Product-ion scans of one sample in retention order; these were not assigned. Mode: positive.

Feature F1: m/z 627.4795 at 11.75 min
ProductMz:
227.198 625.449 625.925 627.478
Relative:
2 2 2 100

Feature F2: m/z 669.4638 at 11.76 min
ProductMz:
133.087 173.154 227.202 228.204 233.174 309.280 371.241 666.449 667.462 669.465
Relative:
2 8 10 2 2 3 2 2 2 100

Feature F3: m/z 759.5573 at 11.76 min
ProductMz:
184.071 185.155 227.202 256.235 757.517 758.007 759.555
Relative:
2 5 3 4 5 4 100

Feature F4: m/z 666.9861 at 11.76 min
ProductMz:
117.092 173.154 174.157 227.200 231.194 283.259 309.279 310.280 311.299 665.444
Relative:
45 54 32 100 45 56 52 42 37 27

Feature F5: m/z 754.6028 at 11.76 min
ProductMz:
133.087 171.138 177.113 185.154 199.168 227.203 255.232 256.235 752.523 754.602
Relative:
13 20 6 30 17 13 100 15 6 16

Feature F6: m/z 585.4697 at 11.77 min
ProductMz:
283.261 583.454 585.470
Relative:
1 12 100

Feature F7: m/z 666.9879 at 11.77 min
ProductMz:
115.112 117.091 173.155 227.199 231.195 283.263 309.280 310.282 664.548 665.444
Relative:
54 30 100 97 35 32 82 44 30 43

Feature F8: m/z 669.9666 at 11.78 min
ProductMz:
115.110 117.091 173.155 227.203 283.264 668.456 669.967
Relative:
2 1 9 2 2 2 100

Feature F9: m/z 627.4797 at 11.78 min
ProductMz:
625.407 625.485 627.480
Relative:
5 5 100

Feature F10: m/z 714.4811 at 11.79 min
ProductMz:
185.153 199.171 200.174 227.200 228.202 255.230 256.236 711.576 712.483 714.482
Relative:
6 18 11 44 16 34 18 8 9 100

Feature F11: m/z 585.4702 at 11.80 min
ProductMz:
264.268 583.454 585.470
Relative:
1 19 100

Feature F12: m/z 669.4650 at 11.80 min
ProductMz:
133.086 173.153 185.153 227.201 369.260 427.306 657.357 667.497 669.465
Relative:
1 8 1 3 1 1 1 1 100

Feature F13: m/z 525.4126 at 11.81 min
ProductMz:
199.168 523.360 525.412
Relative:
3 2 100

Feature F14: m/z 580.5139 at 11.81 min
ProductMz:
227.200 228.205 255.265 283.262 313.316 326.305
Relative:
100 39 13 10 12 11

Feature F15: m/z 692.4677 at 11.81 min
ProductMz:
255.231 309.276 310.311 311.312 385.378 386.381 689.483 690.498 692.468
Relative:
10 4 44 10 31 4 10 7 100

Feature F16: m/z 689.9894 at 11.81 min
ProductMz:
255.232 308.298 309.282 310.312 687.514
Relative:
66 65 100 89 96

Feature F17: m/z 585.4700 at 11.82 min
ProductMz:
582.912 583.454 585.470
Relative:
1 28 100

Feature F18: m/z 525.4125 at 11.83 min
ProductMz:
199.168 522.589 525.412
Relative:
1 1 100

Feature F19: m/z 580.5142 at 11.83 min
ProductMz:
141.165 197.227 227.200 228.203 282.276
Relative:
6 6 100 20 6

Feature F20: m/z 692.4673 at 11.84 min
ProductMz:
307.263 309.275 310.311 311.309 385.376 689.494 690.502 692.466
Relative:
6 7 39 12 34 8 7 100

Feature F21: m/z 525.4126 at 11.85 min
ProductMz:
199.172 523.359 525.411
Relative:
2 2 100

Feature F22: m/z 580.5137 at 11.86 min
ProductMz:
185.157 227.201
Relative:
13 100

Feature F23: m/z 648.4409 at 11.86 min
ProductMz:
227.197 255.235 266.252 645.474 646.484 648.441
Relative:
7 5 6 4 5 100

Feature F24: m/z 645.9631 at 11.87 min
ProductMz:
255.232 643.394 643.461 644.394
Relative:
33 100 43 46

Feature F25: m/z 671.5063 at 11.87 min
ProductMz:
185.153 199.169 227.201 228.205 255.231 256.236 668.454 669.463 669.964 671.505
Relative:
1 1 3 1 2 1 1 15 12 100

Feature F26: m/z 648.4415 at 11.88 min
ProductMz:
117.086 185.153 255.234 266.244 646.474 648.440
Relative:
4 6 10 5 4 100

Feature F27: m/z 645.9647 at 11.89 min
ProductMz:
255.226 643.400 643.478
Relative:
46 100 62

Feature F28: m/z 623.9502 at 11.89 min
ProductMz:
227.201 255.233 269.246 283.263 295.262 297.279 401.286 621.407 622.025 622.417
Relative:
47 35 55 86 35 46 60 100 34 62

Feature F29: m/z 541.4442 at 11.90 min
ProductMz:
539.430 541.443
Relative:
12 100

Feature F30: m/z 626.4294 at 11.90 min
ProductMz:
227.201 228.203 269.246 283.263 284.266 297.279 298.279 311.296 624.592 626.428
Relative:
14 5 8 9 5 7 6 9 4 100

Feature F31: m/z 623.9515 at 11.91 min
ProductMz:
199.169 227.200 255.233 269.247 283.262 297.277 311.296 401.287 621.414 622.427
Relative:
19 100 25 18 33 42 26 23 44 36

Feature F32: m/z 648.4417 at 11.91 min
ProductMz:
255.234 266.246 309.280 613.340 648.441
Relative:
7 5 8 6 100

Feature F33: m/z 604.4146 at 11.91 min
ProductMz:
227.205 295.315 309.326 310.309 583.326 602.902 604.415
Relative:
7 8 5 5 6 5 100

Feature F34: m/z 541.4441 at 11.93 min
ProductMz:
538.881 539.429 541.443
Relative:
1 15 100

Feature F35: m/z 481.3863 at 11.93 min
ProductMz:
481.258 481.387
Relative:
4 100

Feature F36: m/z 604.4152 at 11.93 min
ProductMz:
227.199 255.229 295.310 309.324 583.333 604.414
Relative:
5 7 6 4 4 100

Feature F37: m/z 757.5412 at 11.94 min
ProductMz:
228.204 755.573 757.540
Relative:
6 4 100

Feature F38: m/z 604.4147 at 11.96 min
ProductMz:
185.156 227.204 255.230 295.308 604.414
Relative:
7 7 10 5 100

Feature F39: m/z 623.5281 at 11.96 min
ProductMz:
171.140 185.154 199.170 227.200 255.233 256.236 269.249 283.263 297.278 311.294
Relative:
15 21 23 29 100 19 10 13 9 11

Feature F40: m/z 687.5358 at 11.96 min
ProductMz:
227.201 684.961 685.520 687.536
Relative:
5 3 11 100

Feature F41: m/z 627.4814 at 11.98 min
ProductMz:
227.199 269.246 270.253 283.263 297.278 298.284 311.297 624.593 625.593 627.481
Relative:
3 3 2 3 5 2 3 3 3 100

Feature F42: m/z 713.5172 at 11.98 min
ProductMz:
133.085 227.200 228.205 695.561 713.516
Relative:
3 5 2 2 100

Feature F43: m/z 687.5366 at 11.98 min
ProductMz:
115.114 173.153 227.201 228.202 684.472 684.960 685.521 687.537
Relative:
2 5 4 3 4 3 19 100

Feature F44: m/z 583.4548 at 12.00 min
ProductMz:
227.201 228.203 581.395 583.455
Relative:
2 1 1 100

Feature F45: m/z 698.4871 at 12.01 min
ProductMz:
115.110 173.154 231.196 310.310 311.319 386.382 695.556 696.531 698.489
Relative:
2 5 3 3 2 3 2 4 100

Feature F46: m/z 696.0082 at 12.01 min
ProductMz:
115.112 173.153 175.132 231.196 281.247 282.251 310.311 311.314 385.378 692.469
Relative:
26 89 36 24 100 24 89 25 36 36

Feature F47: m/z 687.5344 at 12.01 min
ProductMz:
173.154 227.199 684.466 684.514 685.519 687.537
Relative:
12 8 3 3 18 100

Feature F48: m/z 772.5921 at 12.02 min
ProductMz:
165.093 227.201 228.204 247.205 291.231 769.576 770.532 770.585 772.594
Relative:
3 100 11 6 4 3 4 4 9

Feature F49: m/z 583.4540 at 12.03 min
ProductMz:
227.203 583.454
Relative:
1 100

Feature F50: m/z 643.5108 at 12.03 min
ProductMz:
227.202 228.204 640.441 641.494 643.510
Relative:
2 1 1 13 100

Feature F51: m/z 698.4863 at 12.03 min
ProductMz:
115.110 117.091 173.153 185.132 214.153 309.272 310.312 369.264 695.548 698.487
Relative:
2 2 4 2 1 2 3 2 2 100

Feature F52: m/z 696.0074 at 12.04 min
ProductMz:
115.112 173.153 231.197 281.247 310.311 311.312 371.242 385.379 386.380 693.521
Relative:
27 100 26 23 60 16 16 47 15 17

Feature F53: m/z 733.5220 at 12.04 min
ProductMz:
227.199 228.203 229.206 641.491 698.496 698.990 729.552 730.550 731.562 733.522
Relative:
4 3 2 1 1 1 2 3 10 100

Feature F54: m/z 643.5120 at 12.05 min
ProductMz:
227.201 640.923 641.495 643.512
Relative:
1 1 14 100

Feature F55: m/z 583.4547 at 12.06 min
ProductMz:
227.202 583.454
Relative:
2 100

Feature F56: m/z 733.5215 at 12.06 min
ProductMz:
227.201 228.204 698.484 698.992 730.554 731.565 733.522
Relative:
3 2 1 1 2 10 100

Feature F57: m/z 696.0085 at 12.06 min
ProductMz:
115.112 117.089 173.155 185.134 231.199 310.311 311.312 385.377 387.269 543.384
Relative:
22 21 100 15 23 52 14 31 15 14

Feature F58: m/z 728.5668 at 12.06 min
ProductMz:
227.202 228.205 229.206 247.207 291.233 725.549 726.549 728.564
Relative:
100 17 3 5 7 5 3 7

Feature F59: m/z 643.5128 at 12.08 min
ProductMz:
227.201 641.496 643.512
Relative:
1 12 100

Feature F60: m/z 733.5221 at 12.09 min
ProductMz:
227.200 228.206 699.986 730.558 731.483 731.557 733.522
Relative:
4 3 2 4 2 9 100

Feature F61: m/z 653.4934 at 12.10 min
ProductMz:
283.265 297.280 298.282 309.278 650.600 651.506 651.602 653.495
Relative:
7 7 6 5 5 8 5 100

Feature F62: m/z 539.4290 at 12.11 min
ProductMz:
538.374 538.878 539.428
Relative:
4 2 100

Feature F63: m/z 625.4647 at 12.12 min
ProductMz:
269.248 270.250 283.264 284.267 297.280 298.282 311.295 312.297 325.314 625.465
Relative:
33 5 37 12 39 10 35 7 2 100

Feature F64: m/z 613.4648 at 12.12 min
ProductMz:
255.232 283.263 284.268 311.294 567.457 610.469 610.577 611.429 611.580 613.465
Relative:
9 39 16 11 9 7 8 13 13 100

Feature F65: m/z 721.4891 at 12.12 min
ProductMz:
185.158 199.169 200.173 227.202 269.245 719.499 721.488
Relative:
7 21 6 7 18 12 100

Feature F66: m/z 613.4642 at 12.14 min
ProductMz:
255.232 283.264 284.268 311.295 567.456 610.473 610.576 611.424 611.924 613.466
Relative:
13 48 21 12 16 21 14 34 16 100

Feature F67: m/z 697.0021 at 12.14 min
ProductMz:
173.153 231.199 309.277 310.310 311.310 385.378 694.529 695.495
Relative:
59 30 45 100 40 37 37 44

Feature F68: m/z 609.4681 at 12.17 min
ProductMz:
255.231 282.277 283.263 284.267 310.309 311.295 607.454 609.469
Relative:
14 4 69 11 7 8 5 100

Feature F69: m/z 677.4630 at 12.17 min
ProductMz:
133.084 185.154 199.169 227.202 269.249 283.265 307.259 309.283 675.471 677.461
Relative:
7 8 36 21 18 6 6 5 12 100

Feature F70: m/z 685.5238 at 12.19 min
ProductMz:
227.201 228.203 229.205 247.206 283.261 291.235 655.442 682.572 683.489 685.522
Relative:
35 6 2 4 2 2 2 2 2 100

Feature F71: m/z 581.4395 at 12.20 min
ProductMz:
227.204 263.235 280.264 581.438
Relative:
7 4 6 100

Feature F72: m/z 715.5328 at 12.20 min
ProductMz:
713.503 715.532
Relative:
9 100

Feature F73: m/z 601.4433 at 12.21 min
ProductMz:
598.473 599.484 601.443
Relative:
2 73 100

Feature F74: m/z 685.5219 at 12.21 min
ProductMz:
177.116 227.201 228.204 309.279 682.558 683.454 683.497 683.955 685.520
Relative:
4 23 3 3 3 3 4 3 100

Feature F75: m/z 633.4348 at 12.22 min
ProductMz:
199.169 227.202 269.245 281.242 283.263 307.262 309.279 311.292 583.326 633.434
Relative:
23 12 8 8 32 4 27 6 5 100

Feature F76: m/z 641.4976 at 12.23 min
ProductMz:
227.201 228.203 247.207 283.263 284.263 311.292 638.519 638.602 639.605 641.496
Relative:
32 4 2 6 2 4 3 2 2 100

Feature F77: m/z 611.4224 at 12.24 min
ProductMz:
227.205 255.230 282.278 283.264 284.268 311.297 597.339 609.466 611.420
Relative:
3 6 4 25 8 10 4 8 100

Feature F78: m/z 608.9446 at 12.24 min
ProductMz:
227.201 255.229 283.264 284.265 311.296 597.345
Relative:
17 21 100 12 23 13

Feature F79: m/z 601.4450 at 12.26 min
ProductMz:
236.176 294.218 353.229 475.301 515.338 598.475 599.484 601.445
Relative:
1 1 1 2 1 1 13 100

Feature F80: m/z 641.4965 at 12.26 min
ProductMz:
227.201 228.204 283.264 284.267 311.293 312.301 638.607 639.482 639.608 641.496
Relative:
14 2 8 2 6 1 3 2 2 100

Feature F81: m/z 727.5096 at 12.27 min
ProductMz:
115.111 173.155 227.202 231.194 347.284 371.242 727.506
Relative:
3 3 3 2 2 3 100

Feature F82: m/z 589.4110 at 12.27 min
ProductMz:
171.137 199.170 227.201 269.246 307.264 587.411 589.410
Relative:
4 5 6 6 6 5 100

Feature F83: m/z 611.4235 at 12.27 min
ProductMz:
283.263 609.477 611.423
Relative:
12 8 100

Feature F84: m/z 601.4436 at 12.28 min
ProductMz:
236.175 255.119 401.267 475.303 515.329 598.472 599.360 599.484 601.443
Relative:
1 1 1 3 1 3 1 18 100

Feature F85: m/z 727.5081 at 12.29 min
ProductMz:
117.091 173.154 214.153 369.263 371.240 429.282 487.332 725.553 727.507
Relative:
2 8 3 2 3 2 2 2 100

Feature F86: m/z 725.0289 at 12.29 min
ProductMz:
115.113 117.092 133.085 173.155 214.153 231.195 243.174 283.260 721.491 721.986
Relative:
47 39 37 100 38 64 38 42 39 39

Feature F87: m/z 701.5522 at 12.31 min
ProductMz:
227.200 309.276 323.263 699.536 699.981 701.552
Relative:
1 1 1 18 2 100

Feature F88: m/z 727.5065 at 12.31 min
ProductMz:
115.112 117.091 133.088 173.154 185.137 231.200 243.172 371.235 725.552 727.505
Relative:
3 3 2 6 3 2 2 2 2 100

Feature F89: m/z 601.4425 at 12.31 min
ProductMz:
597.469 598.471 599.477 601.443
Relative:
2 25 25 100

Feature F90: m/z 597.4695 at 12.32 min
ProductMz:
227.201 228.202 595.408 597.469
Relative:
12 3 1 100

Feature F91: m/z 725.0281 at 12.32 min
ProductMz:
115.113 117.091 173.155 175.135 185.136 231.194 371.239
Relative:
43 34 100 34 23 39 25

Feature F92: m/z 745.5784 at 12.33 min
ProductMz:
227.201 655.514 743.562 745.578
Relative:
5 4 23 100

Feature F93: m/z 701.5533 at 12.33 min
ProductMz:
699.537 701.553
Relative:
8 100

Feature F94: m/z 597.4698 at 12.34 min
ProductMz:
200.175 227.199 228.203 595.396 597.469
Relative:
1 8 1 2 100

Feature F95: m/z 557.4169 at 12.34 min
ProductMz:
554.441 555.453 557.417
Relative:
3 16 100

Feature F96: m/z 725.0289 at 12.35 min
ProductMz:
115.111 117.089 173.154 185.138 214.153 232.200
Relative:
59 59 100 48 64 42

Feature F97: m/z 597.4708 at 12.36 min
ProductMz:
227.201 228.204 597.471
Relative:
7 3 100

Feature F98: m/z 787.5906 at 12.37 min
ProductMz:
227.203 284.264 785.569 787.590
Relative:
7 3 5 100

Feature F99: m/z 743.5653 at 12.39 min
ProductMz:
177.111 227.201 228.205 284.271 743.563
Relative:
2 5 2 2 100

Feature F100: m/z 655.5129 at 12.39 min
ProductMz:
227.204 655.511
Relative:
7 100

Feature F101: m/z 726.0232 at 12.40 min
ProductMz:
173.153 657.364
Relative:
100 54

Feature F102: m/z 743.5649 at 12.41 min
ProductMz:
177.115 227.201 228.203 283.263 284.268 285.275 741.544 741.619 743.565
Relative:
1 2 2 3 4 2 2 1 100

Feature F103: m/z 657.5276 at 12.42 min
ProductMz:
227.201 241.216 655.512 657.529
Relative:
1 1 26 100

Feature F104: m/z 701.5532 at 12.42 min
ProductMz:
133.087 671.371 699.536 701.556
Relative:
3 2 34 100

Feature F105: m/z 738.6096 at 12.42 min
ProductMz:
133.088 177.112 185.153 199.170 227.202 228.205 283.264 284.268 735.492 738.607
Relative:
3 4 4 4 52 15 100 26 3 14

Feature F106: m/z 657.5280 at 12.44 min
ProductMz:
227.200 241.219 655.512 657.529
Relative:
1 1 16 100

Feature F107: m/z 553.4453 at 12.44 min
ProductMz:
142.940 227.200 553.445
Relative:
9 2 100

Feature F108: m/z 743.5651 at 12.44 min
ProductMz:
283.267 284.267 741.565 743.564
Relative:
3 6 3 100

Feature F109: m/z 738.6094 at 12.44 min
ProductMz:
185.154 186.161 227.202 283.265 284.267 736.006 738.607
Relative:
6 3 18 100 24 3 11

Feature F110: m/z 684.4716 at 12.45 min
ProductMz:
681.526 682.533 684.471
Relative:
21 6 100

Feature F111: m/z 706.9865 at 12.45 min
ProductMz:
227.205 255.235 269.244 525.293 613.358 703.505 703.564 704.510 706.985
Relative:
10 7 7 7 7 10 8 10 100

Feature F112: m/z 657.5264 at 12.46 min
ProductMz:
177.114 197.229 227.197 255.237 309.277 583.331 654.440 655.510 657.527
Relative:
1 1 1 1 1 1 1 11 100

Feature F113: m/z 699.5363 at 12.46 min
ProductMz:
227.201 228.204 229.208 283.263 284.265 697.485 699.537
Relative:
2 1 1 1 1 1 100

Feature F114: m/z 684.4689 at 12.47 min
ProductMz:
681.527 682.460 682.530 684.469
Relative:
8 3 5 100

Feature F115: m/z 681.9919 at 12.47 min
ProductMz:
679.498 679.986
Relative:
100 52

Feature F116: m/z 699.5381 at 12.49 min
ProductMz:
227.199 228.205 283.264 284.266 285.272 696.583 697.474 699.538
Relative:
1 1 1 1 1 1 1 100

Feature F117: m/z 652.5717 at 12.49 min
ProductMz:
199.171 211.242 227.201 228.203 229.207 255.232 283.260 309.281
Relative:
11 18 100 24 12 9 18 12

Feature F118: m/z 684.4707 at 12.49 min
ProductMz:
681.528 682.532 684.470
Relative:
9 6 100

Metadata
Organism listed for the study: Homo sapiens
Instrument: maXis
Preparation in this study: Dust extracts analysed by reversed-phase LC on a Bruker maXis QTOF, positive mode data-dependent MS/MS, m/z 50-2000, 16 min gradient.
This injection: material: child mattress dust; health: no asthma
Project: Mattress Dust
Repository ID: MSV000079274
